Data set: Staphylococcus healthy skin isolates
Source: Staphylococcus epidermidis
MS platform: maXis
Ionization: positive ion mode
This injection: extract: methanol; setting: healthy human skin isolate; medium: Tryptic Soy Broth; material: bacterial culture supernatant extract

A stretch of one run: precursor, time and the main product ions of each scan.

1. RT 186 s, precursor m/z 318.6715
279.1230;4, 262.1559;4, 262.1227;6, 261.1573;28, 261.1231;21, 234.1338;5, 233.1603;9, 233.1286;28
217.1369;5, 211.1430;6, 183.1499;3, 175.1176;3, 159.0876;3, 148.0775;4, 136.0736;14, 120.0801;14
118.0785;4, 117.0727;6, 116.0696;100, 95.0737;3

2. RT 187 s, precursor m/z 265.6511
256.1327;48, 252.1270;26, 245.1087;30, 229.1582;24, 229.1249;28, 227.1277;32, 222.1733;33, 218.1301;16
217.1415;43, 186.1059;38, 156.0816;23, 155.0848;64, 155.0486;36, 132.1015;74, 132.0617;23, 128.0882;25
127.0771;60, 121.0774;28, 120.0802;36, 115.0886;6, 86.0960;100

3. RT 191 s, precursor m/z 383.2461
338.2025;4, 326.2434;14, 310.2094;12, 308.2317;3, 282.2116;3, 245.1283;16, 244.1280;100, 229.1504;5
227.1044;8, 215.1405;4, 214.1588;6, 213.1583;39, 212.1440;4, 211.1429;10, 197.1247;9, 186.1680;3
185.1647;35, 183.1504;9, 169.1334;11, 147.0779;10, 101.0697;3, 86.0970;6

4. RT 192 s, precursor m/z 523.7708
521.3062;19, 454.2432;16, 439.2809;16, 427.2433;21, 413.2599;16, 383.2299;18, 360.1851;21, 357.2196;35
356.2197;61, 356.1944;33, 338.2019;18, 323.1661;21, 319.1265;31, 302.0962;22, 284.1617;16, 284.0856;21
263.1439;35, 252.1542;32, 251.1472;61, 245.1109;26, 229.1529;100, 227.0964;20, 223.1497;22, 217.1283;24
215.1373;18, 211.1453;31, 208.1131;17, 201.1233;17, 198.1312;17, 195.1116;30, 190.0795;18, 179.0975;16
173.0569;45, 136.0753;18, 132.1026;94, 116.0683;40

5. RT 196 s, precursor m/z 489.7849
454.2299;6, 453.2457;24, 426.2440;4, 425.2511;4, 342.1680;4, 341.1535;8, 340.1570;19, 328.2092;4
327.2097;33, 326.2049;100, 263.1322;5, 259.1480;7, 247.1556;12, 245.1256;10, 244.1298;10, 231.1497;4
230.1584;12, 230.1114;4, 229.1544;100, 227.1099;4, 226.1167;24, 217.1354;6, 209.0903;4, 204.1078;5
203.1037;26, 201.1188;13, 198.1196;7, 183.1504;8, 174.1320;6, 173.1283;29, 171.1485;5, 171.1144;4
143.1148;4, 126.0563;4, 117.0726;4, 116.0701;46

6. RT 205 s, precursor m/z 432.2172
413.1948;5, 357.2294;4, 327.1762;6, 316.1708;8, 308.1760;6, 302.1648;4, 298.1527;10, 272.1664;4
247.1227;5, 245.1282;4, 245.0967;4, 235.1096;4, 231.1424;4, 229.1522;23, 227.1042;24, 226.1190;12
224.1058;5, 223.1436;4, 223.1088;30, 217.0889;4, 213.1528;9, 213.0815;4, 212.1000;4, 199.1100;7
198.1313;4, 197.1231;4, 187.1146;6, 185.1641;6, 169.0964;11, 166.0878;4, 160.0927;4, 159.0905;5
121.0862;6, 120.0800;100, 116.0698;27, 110.0685;5

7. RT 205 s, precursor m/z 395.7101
383.2320;4, 377.1997;5, 376.1953;15, 350.2138;9, 350.1665;5, 348.1891;4, 330.2024;4, 286.1715;7
277.2069;4, 261.1163;6, 252.0909;4, 251.1513;5, 249.1261;6, 244.1262;5, 238.1400;7, 237.1367;17
231.1605;6, 230.1578;6, 229.1547;100, 220.1107;6, 212.1402;4, 209.1347;4, 197.1312;5, 191.0407;4
185.1165;5, 183.1527;7, 183.1036;4, 178.1318;4, 169.1084;4, 166.0920;4, 155.0833;4, 120.0767;9
116.0683;28, 102.0581;4, 86.1005;4, 86.0940;4

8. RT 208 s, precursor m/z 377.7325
376.2265;10, 376.1543;5, 360.1866;15, 350.1944;5, 331.1233;6, 321.1124;8, 309.2084;6, 301.1866;6
296.2041;8, 296.1637;5, 290.1473;7, 283.1970;5, 282.1916;10, 265.1692;16, 263.1320;10, 249.1247;7
240.1663;5, 237.1692;11, 235.1022;7, 230.1545;8, 229.1521;100, 229.0999;6, 227.0877;5, 221.1735;6
217.1338;6, 212.1023;5, 205.1416;6, 197.1294;11, 197.1012;5, 195.0870;7, 184.1056;6, 183.1505;18
181.1513;6, 130.0664;7, 118.0880;13, 93.0753;6

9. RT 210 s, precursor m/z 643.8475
641.3539;12, 584.3472;9, 584.3099;10, 583.3300;24, 479.3119;10, 461.2897;11, 427.2570;12, 376.2158;11
345.1836;22, 344.1826;100, 342.1662;10, 326.2094;33, 321.1555;16, 319.2077;20, 317.1186;10, 297.1793;10
246.1307;12, 245.1150;29, 244.1296;11, 230.1105;24, 229.1515;46, 229.1201;16, 227.1000;40, 226.1206;15
217.1324;15, 215.1347;21, 214.1171;19, 213.1558;13, 212.1469;13, 211.1416;27, 199.1070;13, 178.1341;16
169.0979;13, 167.1167;14, 116.0706;22, 87.1019;12

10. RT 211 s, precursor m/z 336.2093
314.1871;13, 297.1964;7, 296.2009;10, 294.1801;8, 279.1693;11, 263.1311;4, 245.1291;7, 217.1304;13
212.1393;3, 199.1438;40, 197.1295;4, 197.1172;5, 195.1148;22, 183.1367;4, 171.1487;60, 168.1228;4
167.1169;12, 133.1074;9, 132.1014;100, 126.0511;9, 121.0831;6, 120.0800;65, 103.0544;3, 86.0969;36

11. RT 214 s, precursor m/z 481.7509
479.2586;13, 473.2211;10, 471.2209;11, 415.2376;16, 376.1923;10, 326.1686;24, 325.1719;10, 322.1696;14
299.1888;16, 268.1544;12, 245.1242;48, 244.1263;30, 230.1630;13, 230.1152;29, 229.1505;56, 229.1158;11
228.1199;15, 227.1286;11, 227.0970;61, 226.1292;12, 224.1076;29, 223.1071;99, 218.1193;13, 217.1323;28
215.1341;25, 213.1578;9, 211.1402;9, 201.1230;13, 199.1063;17, 197.1235;21, 171.1079;33, 154.0768;10
121.0844;21, 120.0818;100, 116.0698;16, 103.0503;10

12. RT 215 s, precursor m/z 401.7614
376.2000;10, 365.2271;4, 364.2169;8, 310.2145;3, 261.1325;4, 251.1465;33, 234.1196;11, 233.1355;6
230.1569;15, 229.1539;100, 227.0887;4, 223.1545;7, 211.1438;3, 207.1322;4, 183.1497;3, 178.1330;5
166.0613;5, 116.0695;9, 86.0916;3

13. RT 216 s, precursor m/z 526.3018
526.3002;100, 413.2142;11, 396.2290;5, 395.2268;21, 367.2180;5, 313.1735;4, 312.1614;18, 295.1391;4
284.1748;11, 272.1589;6, 269.1430;4, 268.1483;6, 267.1479;7, 266.1419;4, 263.1342;4, 245.1282;4
244.1272;6, 239.1507;5, 230.1130;5, 229.1521;35, 228.1518;5, 227.1531;25, 227.1246;4, 215.1337;27
211.1370;5, 199.1402;3, 199.0875;7, 197.1255;4, 183.1533;4, 182.0780;4, 181.0963;8, 171.0902;15
169.1341;6, 167.0766;4, 158.0830;6, 116.0721;5

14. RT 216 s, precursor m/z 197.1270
197.1291;100, 86.0959;8

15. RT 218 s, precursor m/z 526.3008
524.2924;12, 524.2549;22, 410.2011;11, 404.1848;11, 396.2343;21, 390.1908;12, 383.2161;19, 342.1881;10
312.1602;11, 267.1518;14, 264.1336;11, 261.1056;15, 245.1074;17, 244.1220;22, 236.1405;20, 235.1359;11
235.1185;13, 229.1510;100, 228.1537;10, 227.1573;21, 227.0949;11, 222.1102;14, 219.1074;12, 217.1335;21
215.1384;27, 210.1251;10, 209.0968;9, 206.0812;10, 180.1027;14, 171.0730;14, 170.0442;14, 169.0723;17
166.0849;11, 136.0757;16, 130.0899;15, 120.0857;11

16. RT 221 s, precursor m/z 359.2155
357.2283;13, 299.0896;14, 297.1297;11, 296.2325;10, 281.1546;11, 280.1430;22, 278.1215;10, 277.1648;28
277.1234;43, 273.0573;10, 251.1465;15, 251.1286;19, 249.1361;10, 245.1257;10, 239.1681;12, 234.1192;12
232.1034;12, 230.1513;18, 230.0566;11, 229.1554;100, 221.0223;10, 213.1595;12, 193.0661;19, 187.1407;14
183.1479;19, 168.0714;10, 166.0629;22, 164.0840;34, 164.0446;24, 144.0797;12, 141.1100;11, 133.0632;16
132.0829;10, 116.0673;25, 110.0659;12, 107.0663;11

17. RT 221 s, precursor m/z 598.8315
584.3241;13, 583.3297;15, 575.3174;11, 455.2828;10, 415.2477;10, 361.1959;11, 360.1952;26, 349.1823;12
345.1772;14, 344.1823;24, 343.1818;10, 342.1754;19, 330.1677;23, 326.2015;20, 326.1280;12, 312.1659;10
271.1765;14, 271.1650;12, 246.1111;10, 245.1166;100, 244.1300;12, 243.1733;11, 230.1051;18, 229.1510;16
227.1034;16, 217.1341;21, 215.1381;11, 215.0820;12, 213.0889;10, 199.1290;11, 195.1100;15, 185.0897;12
183.1479;11, 120.0762;13, 116.0701;36, 98.0623;13

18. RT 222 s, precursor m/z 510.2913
510.2871;21, 492.2698;3, 430.2791;4, 428.2079;5, 396.2307;19, 395.2291;73, 368.2418;5, 367.2267;14
363.1434;3, 353.1010;3, 342.1673;3, 330.2359;4, 326.2016;8, 310.1197;4, 284.1367;4, 283.1537;7
282.1430;100, 277.1415;3, 263.1387;5, 251.1107;3, 246.0819;4, 245.1181;18, 231.1169;3, 229.1564;13
227.1418;4, 225.1393;3, 217.1224;3, 213.1273;5, 200.1406;4, 197.0647;3, 183.1517;7, 171.1477;5
155.0811;5, 130.0411;4, 116.0721;20, 86.0922;3

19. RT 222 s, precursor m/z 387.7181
360.1947;6, 331.1774;6, 326.1744;5, 302.1642;9, 285.1343;14, 279.1491;5, 274.1653;9, 263.1651;5
257.1408;8, 245.1365;11, 245.0999;6, 243.1109;12, 242.1775;5, 242.1228;6, 231.1228;6, 230.1498;8
229.1540;100, 229.1050;8, 219.1104;6, 217.1318;15, 216.1170;8, 215.1439;8, 203.1158;15, 201.0969;5
193.0967;6, 188.1256;5, 184.0133;6, 183.1501;8, 179.1204;5, 171.1443;8, 170.0660;6, 167.0740;7
128.1094;5, 120.0846;8, 116.0702;14, 91.0584;8

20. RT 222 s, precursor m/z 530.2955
530.2985;50, 528.2960;6, 504.2936;7, 435.2209;9, 376.2188;11, 348.1990;6, 342.1953;8, 334.1807;9
333.1996;6, 328.2496;7, 325.1814;6, 267.2063;6, 258.1397;6, 252.1418;8, 247.1327;7, 246.1341;7
245.1150;6, 244.1320;22, 230.1614;12, 230.1170;10, 229.1552;100, 227.1105;7, 226.1148;12, 217.1327;7
216.1381;8, 216.1184;11, 215.1367;34, 215.0918;6, 213.1585;16, 189.1215;7, 173.1309;6, 169.1384;5
167.0852;6, 155.0828;16, 148.0571;12, 116.0718;24

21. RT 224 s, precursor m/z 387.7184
386.1826;13, 385.2422;9, 383.2139;8, 373.0986;8, 368.2740;10, 360.1923;14, 344.1463;10, 326.2075;12
324.2208;12, 303.1606;9, 302.1560;8, 298.1976;12, 297.1630;9, 283.2321;8, 260.1491;9, 259.1194;11
258.1001;8, 256.1751;9, 246.1369;8, 245.1265;8, 243.1079;13, 229.1515;100, 229.0787;8, 227.1200;14
215.1162;25, 209.0869;10, 199.1375;14, 197.1319;14, 187.1091;16, 186.0645;10, 180.0869;9, 173.1354;8
171.1604;14, 169.9886;9, 132.1029;11, 98.0595;8

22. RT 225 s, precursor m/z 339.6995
335.1966;5, 330.1836;5, 326.2060;4, 325.2013;39, 325.1250;4, 308.1796;4, 307.1289;4, 295.1017;5
283.1566;5, 281.1838;6, 280.1769;10, 273.1711;9, 252.8680;5, 242.0796;5, 240.1125;7, 238.1386;4
224.0909;5, 223.0939;10, 223.0252;4, 213.1170;11, 212.1174;77, 201.1408;6, 200.1418;8, 197.0984;7
195.0876;4, 193.1363;7, 185.1042;19, 185.0811;5, 183.1500;13, 163.0731;6, 125.0580;5, 117.0622;4
116.0710;100, 116.0068;5, 115.0659;4, 87.0964;5

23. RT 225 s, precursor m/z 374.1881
372.2128;4, 358.0874;4, 341.2109;4, 340.1623;4, 330.1753;8, 302.1462;4, 279.1397;5, 277.1603;7
263.1351;100, 263.0858;4, 261.1422;4, 261.1197;4, 260.0884;4, 259.1404;35, 252.1313;4, 249.1078;6
245.1123;6, 244.1290;4, 233.1340;7, 231.1483;49, 231.1091;4, 229.0959;4, 219.0363;4, 217.1276;15
211.1442;4, 182.0929;4, 174.1270;82, 164.0747;10, 147.0688;5, 136.0710;4, 120.0608;5, 118.0631;9
116.0728;25, 116.0488;4, 106.0644;7, 86.0954;7

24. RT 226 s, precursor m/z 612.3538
584.3114;19, 583.3339;24, 561.2828;17, 525.2124;16, 472.2896;19, 455.2596;16, 344.1807;55, 342.1788;37
327.1212;15, 326.1766;19, 311.2110;20, 299.2184;26, 298.2089;69, 296.1900;25, 281.0875;16, 269.1101;22
255.1132;16, 247.1118;20, 245.1121;100, 243.1282;16, 230.1156;23, 229.1517;63, 229.1120;28, 227.0723;17
219.1356;20, 217.1262;20, 216.1332;17, 199.1377;44, 199.0603;16, 197.1262;36, 184.1293;18, 172.0827;24
171.1492;27, 164.1293;20, 130.0332;15, 84.0800;17

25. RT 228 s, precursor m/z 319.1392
319.1394;100, 302.0499;2, 292.1126;3, 279.1300;3, 278.1200;9, 277.1272;62, 273.1411;3, 257.0954;2
233.1254;3, 231.1213;28, 203.1245;2, 188.0866;2, 178.1284;2, 175.0595;2, 166.0754;2, 164.0648;2
163.0597;10, 146.0387;3, 136.0762;3, 135.0622;5, 109.0644;5

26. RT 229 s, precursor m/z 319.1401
319.1392;100, 317.1548;6, 317.1198;14, 300.1700;10, 277.1272;20, 275.1190;3, 255.0867;3, 243.0919;4
233.1312;5, 232.1264;8, 231.1156;10, 219.0918;6, 214.1016;5, 205.1319;3, 203.1216;8, 203.0622;5
188.1199;7, 175.1266;6, 174.0362;5, 170.0560;6, 169.0869;2, 152.0162;6, 146.0242;7

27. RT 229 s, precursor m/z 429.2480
429.2466;100, 427.1660;13, 414.2020;14, 382.2166;19, 380.2357;24, 360.1844;17, 344.1330;13, 326.1608;20
325.1494;15, 317.1920;14, 317.1674;13, 316.1616;19, 298.1721;88, 285.1684;22, 281.1753;16, 267.1501;24
263.1499;12, 261.1241;12, 255.1560;13, 247.0478;17, 244.1289;12, 243.1364;13, 233.1405;17, 228.1665;13
227.1505;31, 217.1121;16, 215.1390;62, 205.0806;14, 184.1108;12, 172.0970;15, 167.1279;16, 167.0577;16
166.0823;16, 126.0509;14, 125.0335;12, 116.0615;35

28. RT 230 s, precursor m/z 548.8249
518.2620;20, 507.2910;38, 494.2794;19, 492.3127;32, 474.2762;81, 473.2699;100, 472.2687;19, 443.7730;19
438.7488;25, 408.2272;20, 395.2610;28, 383.1241;20, 360.1835;37, 342.1851;23, 337.2253;28, 326.2005;34
307.0828;19, 298.1679;18, 296.1941;58, 286.1745;26, 263.1403;46, 245.1205;60, 230.1581;49, 230.1131;84
229.1495;81, 228.1077;26, 217.1337;42, 213.1314;23, 200.1427;25, 199.1482;18, 183.1510;27, 175.1017;23
171.1133;24, 169.1353;83, 132.1026;20, 116.0708;56

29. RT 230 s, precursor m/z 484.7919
478.2975;16, 478.2420;16, 474.2782;17, 473.2685;46, 397.2423;34, 371.1415;15, 370.2616;16, 345.7096;16
307.2268;18, 299.1734;14, 298.1722;43, 297.1677;14, 279.1800;13, 255.1529;15, 253.1676;14, 245.1254;28
244.1298;20, 237.1341;14, 235.1431;19, 229.1541;70, 217.1280;22, 215.1334;26, 207.1059;22, 199.1043;28
198.1311;15, 197.1304;30, 195.1117;20, 181.1402;18, 169.1316;15, 153.0944;15, 133.1056;21, 132.1024;100
127.0815;14, 116.0706;41, 106.0528;14, 86.0806;19

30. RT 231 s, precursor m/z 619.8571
583.3325;21, 555.3271;18, 509.1886;18, 489.2780;17, 455.9829;17, 455.2669;21, 455.2467;20, 360.1978;34
358.1812;28, 356.1580;17, 345.1796;47, 345.1455;23, 344.1861;100, 343.1781;17, 342.1848;24, 335.1308;17
326.1833;19, 312.2332;24, 290.9283;24, 263.1380;17, 245.1200;80, 244.1261;100, 230.0884;19, 229.1539;52
227.9880;21, 227.0980;27, 218.1475;20, 217.1303;59, 213.1627;39, 213.1148;19, 199.1060;23, 197.1265;19
183.1471;17, 181.0964;18, 116.0723;39, 112.0825;18
